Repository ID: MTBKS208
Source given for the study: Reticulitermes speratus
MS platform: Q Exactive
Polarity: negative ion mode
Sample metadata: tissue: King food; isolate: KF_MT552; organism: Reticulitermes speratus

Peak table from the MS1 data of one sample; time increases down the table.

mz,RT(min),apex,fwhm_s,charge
384.0552,21.98,1.6e4,33,-
436.8162,21.98,1.5e4,17,-
310.9312,21.98,1.3e4,34,-
265.8511,21.98,1.1e4,21,-
369.8610,22.00,1.7e4,30,-
369.8441,22.00,1.1e4,17,-
346.8644,22.00,9.0e3,25,-
409.2788,22.03,3.0e4,19,1
225.9598,22.03,2.0e4,39,-
433.8717,22.03,1.8e4,37,-
277.9040,22.03,1.3e4,30,-
525.8089,22.03,1.3e4,33,-
326.9087,22.03,1.2e4,32,-
257.9593,22.03,1.2e4,29,-
231.0058,22.03,1.2e4,76,-
254.9395,22.03,1.0e4,17,-
319.9061,22.03,1.0e4,17,-
312.9129,22.03,9.7e3,17,-
343.8940,22.03,9.1e3,23,-
256.8933,22.06,1.7e4,28,-
376.8916,22.06,1.3e4,52,-
324.9427,22.06,1.1e4,16,-
240.9024,22.06,9.7e3,56,-
333.8954,22.09,1.8e4,27,-
431.1925,22.09,1.2e4,33,-
461.2400,22.09,1.1e4,32,-
407.1923,22.09,1.1e4,31,-
435.1877,22.09,1.0e4,29,-
277.0118,22.09,9.9e3,29,-
479.1680,22.12,5.2e4,92,-
632.1827,22.12,3.6e4,11,-
482.1668,22.12,2.6e4,11,-
354.0617,22.12,1.6e4,49,-
258.9167,22.12,1.5e4,68,-
255.0875,22.12,1.4e4,39,-
373.1873,22.12,1.3e4,37,-
344.8657,22.12,1.3e4,44,-
243.1601,22.12,1.2e4,26,-
431.2295,22.12,1.1e4,11,-
459.2244,22.12,1.1e4,20,-
383.2806,22.12,1.0e4,23,-
411.0077,22.12,1.0e4,16,-
586.1863,22.15,5.0e4,12,-
541.2583,22.15,3.9e4,14,-
650.1558,22.15,3.4e4,11,-
498.2298,22.15,2.2e4,11,-
648.1564,22.15,2.1e4,9,-
375.1666,22.15,1.8e4,33,-
617.2074,22.15,1.6e4,9,-
481.2299,22.15,1.5e4,12,-
378.9815,22.15,1.4e4,39,-
341.1244,22.15,1.3e4,18,-
357.1924,22.15,1.0e4,21,-
391.1619,22.15,9.3e3,44,-
523.2537,22.20,2.6e4,11,-
347.1352,22.20,1.5e4,20,-
560.1830,22.20,1.5e4,9,-
415.1976,22.20,1.3e4,35,-
259.1189,22.20,1.2e4,39,-
341.1965,22.20,1.2e4,22,-
587.2040,22.20,1.1e4,11,-
310.9939,22.20,1.1e4,24,-
481.4271,22.20,1.1e4,20,-
521.2610,22.20,1.1e4,18,-
447.2246,22.20,1.0e4,20,-
381.3381,22.20,1.0e4,20,-
288.9280,22.20,1.0e4,50,-
389.1460,22.20,9.7e3,12,-
341.2338,22.20,9.5e3,14,-
484.1636,22.24,2.6e4,11,-
469.1391,22.24,2.6e4,24,-
327.2545,22.24,1.6e4,24,-
371.1717,22.24,1.2e4,40,-
287.1503,22.24,8.8e3,34,-
486.2290,22.27,1.5e4,11,-
473.1811,22.27,1.3e4,14,-
357.1559,22.27,1.1e4,29,-
347.1716,22.27,1.1e4,47,-
317.8803,22.27,1.1e4,53,-
463.2194,22.27,1.1e4,20,-
346.0561,22.27,1.0e4,20,-
257.1394,22.30,1.3e4,42,-
333.1561,22.30,1.1e4,56,-
259.1552,22.30,9.8e3,14,-
295.9054,22.33,2.2e4,27,-
239.9491,22.36,3.6e4,22,-
472.1774,22.36,3.0e4,18,-
283.1189,22.36,1.2e4,48,-
353.2703,22.39,2.5e4,17,-
260.9833,22.39,1.4e4,56,-
308.9058,22.39,1.2e4,21,-
391.0318,22.39,1.0e4,10,-
327.8778,22.42,1.5e4,24,-
278.9026,22.42,9.6e3,29,-
342.0076,22.46,1.8e4,26,-
371.9013,22.46,1.5e4,22,-
391.8882,22.46,1.4e4,21,-
283.9294,22.46,1.3e4,8,-
321.9045,22.46,1.2e4,24,-
325.8625,22.46,1.2e4,17,-
